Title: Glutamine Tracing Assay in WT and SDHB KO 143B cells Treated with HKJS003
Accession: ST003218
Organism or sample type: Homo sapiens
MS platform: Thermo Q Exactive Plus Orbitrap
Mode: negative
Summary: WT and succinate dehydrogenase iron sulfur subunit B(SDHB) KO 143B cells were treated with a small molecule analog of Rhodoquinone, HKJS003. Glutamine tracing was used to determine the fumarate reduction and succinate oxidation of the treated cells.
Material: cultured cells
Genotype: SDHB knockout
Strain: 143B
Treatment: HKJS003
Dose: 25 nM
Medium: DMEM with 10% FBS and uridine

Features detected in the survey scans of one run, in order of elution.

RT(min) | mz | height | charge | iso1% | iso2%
8.63 | 619.254 | 1.0e5 | - | - | -
8.63 | 169.024 | 9.6e4 | - | - | -
8.63 | 97.110 | 9.1e4 | - | - | -
8.63 | 291.084 | 8.5e4 | - | - | -
8.63 | 76.519 | 7.9e4 | - | - | -
8.63 | 77.773 | 7.1e4 | - | - | -
8.63 | 639.151 | 5.7e4 | - | - | -
8.63 | 656.134 | 5.0e4 | - | - | -
8.63 | 276.102 | 4.9e4 | - | - | -
8.64 | 278.103 | 3.0e5 | - | - | -
8.64 | 638.284 | 1.4e5 | 1 | 41 | -
8.64 | 254.079 | 1.0e5 | - | - | -
8.64 | 617.170 | 6.8e4 | - | - | -
8.64 | 331.069 | 6.3e4 | - | - | -
8.64 | 610.253 | 5.7e4 | - | - | -
8.66 | 288.066 | 1.6e5 | - | - | -
8.66 | 170.996 | 1.2e5 | - | - | -
8.66 | 294.080 | 1.2e5 | - | - | -
8.66 | 304.061 | 6.0e4 | - | - | -
8.66 | 276.096 | 5.6e4 | - | - | -
8.66 | 366.043 | 5.3e4 | - | - | -
8.66 | 527.147 | 1.9e5 | - | - | -
8.66 | 637.285 | 1.6e5 | - | - | -
8.66 | 604.237 | 9.1e4 | 1 | 45 | -
8.68 | 521.133 | 2.8e5 | 1 | 35 | -
8.68 | 311.108 | 1.8e5 | - | - | -
8.68 | 275.099 | 1.0e5 | - | - | -
8.68 | 524.143 | 6.4e4 | 1 | 55 | -
8.68 | 241.181 | 5.6e4 | - | - | -
8.68 | 329.031 | 4.6e4 | - | - | -
8.69 | 543.115 | 5.2e4 | - | - | -
8.70 | 156.029 | 3.1e5 | - | - | -
8.70 | 136.042 | 2.2e5 | - | - | -
8.70 | 174.031 | 2.0e5 | - | - | -
8.70 | 152.078 | 1.4e5 | - | - | -
8.70 | 273.093 | 9.3e4 | - | - | -
8.70 | 388.101 | 8.7e4 | - | - | -
8.70 | 327.191 | 6.0e4 | - | - | -
8.70 | 335.076 | 5.8e4 | - | - | -
8.70 | 331.162 | 5.2e4 | - | - | -
8.70 | 489.301 | 4.9e4 | - | - | -
8.71 | 548.132 | 4.8e4 | - | - | -
8.73 | 325.115 | 2.9e5 | - | - | -
8.73 | 137.039 | 2.8e5 | - | - | -
8.73 | 110.984 | 2.8e5 | - | - | -
8.73 | 526.150 | 2.3e5 | - | - | -
8.73 | 115.015 | 2.0e5 | - | - | -
8.73 | 168.027 | 1.4e5 | - | - | -
8.73 | 97.110 | 1.2e5 | - | - | -
8.73 | 157.026 | 8.6e4 | - | - | -
8.73 | 99.044 | 8.4e4 | - | - | -
8.73 | 227.105 | 5.8e4 | - | - | -
8.73 | 242.221 | 5.3e4 | - | - | -
8.73 | 250.094 | 5.0e4 | - | - | -
8.73 | 267.073 | 7.6e4 | - | - | -
8.73 | 325.101 | 4.9e4 | 1 | 37 | -
8.75 | 75.020 | 3.5e5 | - | - | -
8.75 | 321.095 | 2.8e5 | - | - | -
8.75 | 324.105 | 1.9e5 | - | - | -
8.75 | 96.976 | 1.8e5 | - | - | -
8.75 | 397.115 | 1.5e5 | - | - | -
8.75 | 320.098 | 1.4e5 | - | - | -
8.75 | 182.963 | 1.2e5 | - | - | -
8.75 | 327.109 | 1.1e5 | - | - | -
8.75 | 389.098 | 1.1e5 | - | - | -
8.75 | 72.008 | 1.1e5 | - | - | -
8.75 | 361.047 | 9.8e4 | - | - | -
8.75 | 323.109 | 8.1e4 | - | - | -
8.75 | 360.050 | 6.0e4 | - | - | -
8.75 | 495.157 | 5.7e4 | - | - | -
8.75 | 374.105 | 5.1e4 | - | - | -
8.75 | 253.144 | 4.8e4 | - | - | -
8.75 | 313.174 | 4.7e4 | - | - | -
8.75 | 284.062 | 4.7e4 | - | - | -
8.75 | 355.033 | 4.7e4 | - | - | -
8.76 | 322.091 | 5.6e4 | - | - | -
8.78 | 118.032 | 2.7e5 | - | - | -
8.78 | 169.097 | 9.3e4 | - | - | -
8.78 | 468.130 | 8.7e4 | 1 | 12 | -
8.78 | 319.088 | 4.9e4 | - | - | -
8.78 | 362.150 | 4.8e4 | - | - | -
8.78 | 489.143 | 5.5e4 | 1 | 30 | -
8.80 | 133.032 | 3.1e5 | - | - | -
8.80 | 129.018 | 1.3e5 | - | - | -
8.80 | 330.109 | 1.0e5 | - | - | -
8.80 | 199.133 | 9.5e4 | - | - | -
8.80 | 160.043 | 9.0e4 | - | - | -
8.80 | 173.118 | 8.5e4 | - | - | -
8.82 | 329.112 | 2.2e5 | - | - | -
8.82 | 332.123 | 1.7e5 | - | - | -
8.82 | 119.029 | 1.4e5 | - | - | -
8.82 | 333.119 | 8.4e4 | - | - | -
8.82 | 113.060 | 6.4e4 | - | - | -
8.82 | 245.056 | 4.7e4 | - | - | -
8.85 | 154.027 | 2.3e5 | - | - | -
8.85 | 135.067 | 1.5e5 | - | - | -
8.85 | 356.111 | 5.0e4 | - | - | -
8.85 | 257.176 | 4.8e4 | - | - | -
8.85 | 343.091 | 2.2e5 | 1 | 9 | -
8.87 | 164.046 | 2.2e5 | - | - | -
8.87 | 132.049 | 2.1e5 | - | - | -
8.87 | 204.088 | 1.4e5 | - | - | -
8.87 | 142.050 | 1.3e5 | - | - | -
8.87 | 243.075 | 1.3e5 | - | - | -
8.87 | 164.082 | 1.3e5 | - | - | -
8.87 | 139.050 | 1.2e5 | - | - | -
8.87 | 220.084 | 9.1e4 | - | - | -
8.87 | 182.047 | 9.0e4 | - | - | -
8.87 | 242.080 | 8.9e4 | - | - | -
8.87 | 148.062 | 7.9e4 | - | - | -
8.87 | 143.035 | 7.3e4 | - | - | -
8.87 | 227.105 | 6.6e4 | - | - | -
8.87 | 234.099 | 6.6e4 | - | - | -
8.87 | 111.008 | 6.6e4 | - | - | -
8.87 | 301.053 | 6.6e4 | - | - | -
8.87 | 281.116 | 6.3e4 | - | - | -
8.87 | 249.090 | 6.1e4 | - | - | -
8.87 | 271.095 | 5.8e4 | - | - | -
8.87 | 357.107 | 5.7e4 | - | - | -
8.87 | 239.069 | 5.0e4 | - | - | -
8.87 | 229.073 | 4.5e4 | - | - | -
8.89 | 166.061 | 1.7e5 | - | - | -
8.89 | 76.003 | 1.4e5 | - | - | -
8.89 | 140.046 | 1.0e5 | - | - | -
8.89 | 117.009 | 8.6e4 | - | - | -
8.89 | 144.110 | 7.3e4 | - | - | -
8.89 | 126.055 | 6.6e4 | - | - | -
8.89 | 343.126 | 5.8e4 | - | - | -
8.89 | 301.046 | 5.7e4 | - | - | -
8.90 | 365.125 | 1.2e5 | 1 | 8 | -
8.92 | 427.126 | 2.8e5 | 1 | 12 | 4
8.92 | 218.035 | 2.1e5 | - | - | -
8.92 | 357.155 | 1.8e5 | - | - | -
8.92 | 226.048 | 1.2e5 | - | - | -
8.92 | 118.013 | 1.2e5 | - | - | -
8.92 | 98.973 | 1.2e5 | - | - | -
8.92 | 306.052 | 1.1e5 | - | - | -
8.92 | 411.131 | 8.6e4 | - | - | -
8.92 | 180.066 | 6.9e4 | - | - | -
8.92 | 206.163 | 6.8e4 | - | - | -
8.92 | 227.165 | 5.5e4 | - | - | -
8.92 | 166.027 | 5.2e4 | - | - | -
8.92 | 319.110 | 5.2e4 | - | - | -
8.92 | 445.092 | 5.1e4 | - | - | -
8.92 | 144.066 | 5.0e4 | - | - | -
8.92 | 236.105 | 4.9e4 | - | - | -
8.92 | 238.128 | 4.6e4 | - | - | -
8.92 | 548.192 | 3.1e5 | 1 | 17 | 4
8.94 | 91.043 | 2.6e5 | - | - | -
8.94 | 731.258 | 9.6e4 | - | - | -
8.94 | 103.998 | 9.6e4 | - | - | -
8.94 | 139.044 | 9.1e4 | - | - | -
8.94 | 123.992 | 9.0e4 | - | - | -
8.94 | 126.030 | 8.1e4 | - | - | -
8.94 | 220.032 | 7.9e4 | - | - | -
8.94 | 335.139 | 5.3e4 | - | - | -
8.96 | 165.077 | 9.2e4 | - | - | -
8.96 | 119.072 | 6.0e4 | - | - | -
8.96 | 354.073 | 5.3e4 | - | - | -
8.99 | 217.083 | 9.3e4 | - | - | -
8.99 | 145.086 | 6.9e4 | - | - | -
8.99 | 242.944 | 5.0e4 | - | - | -
8.99 | 449.108 | 5.6e4 | - | - | -
9.01 | 173.046 | 3.6e5 | - | - | -
9.01 | 133.040 | 3.5e5 | - | - | -
9.01 | 146.035 | 3.4e5 | - | - | -
9.01 | 213.089 | 3.3e5 | - | - | -
9.01 | 146.071 | 3.3e5 | - | - | -
9.01 | 214.073 | 3.1e5 | - | - | -
9.01 | 190.073 | 3.0e5 | - | - | -
9.01 | 184.062 | 3.0e5 | - | - | -
9.01 | 216.089 | 2.9e5 | - | - | -
9.01 | 137.035 | 2.7e5 | - | - | -
9.01 | 210.078 | 2.5e5 | - | - | -
9.01 | 201.078 | 2.5e5 | - | - | -
9.01 | 225.089 | 2.3e5 | - | - | -
9.01 | 183.067 | 2.3e5 | - | - | -
9.01 | 174.066 | 2.3e5 | - | - | -
9.01 | 158.046 | 2.3e5 | - | - | -
9.01 | 228.089 | 2.1e5 | - | - | -
9.01 | 123.019 | 1.9e5 | - | - | -
9.01 | 200.094 | 1.9e5 | - | - | -
9.01 | 89.013 | 1.9e5 | - | - | -
9.01 | 191.057 | 1.9e5 | - | - | -
9.01 | 212.094 | 1.8e5 | - | - | -
9.01 | 169.051 | 1.8e5 | - | - | -
9.01 | 241.084 | 1.8e5 | - | - | -
9.01 | 119.060 | 1.7e5 | - | - | -
9.01 | 188.057 | 1.7e5 | - | - | -
9.01 | 203.093 | 1.7e5 | - | - | -
9.01 | 161.082 | 1.6e5 | - | - | -
9.01 | 191.093 | 1.6e5 | - | - | -
9.01 | 205.073 | 1.6e5 | - | - | -
9.01 | 211.073 | 1.5e5 | - | - | -
9.01 | 243.100 | 1.5e5 | - | - | -
9.01 | 158.071 | 1.5e5 | - | - | -
9.01 | 158.035 | 1.5e5 | - | - | -
9.01 | 120.019 | 1.5e5 | - | - | -
9.01 | 200.057 | 1.4e5 | - | - | -
9.01 | 142.040 | 1.4e5 | - | - | -
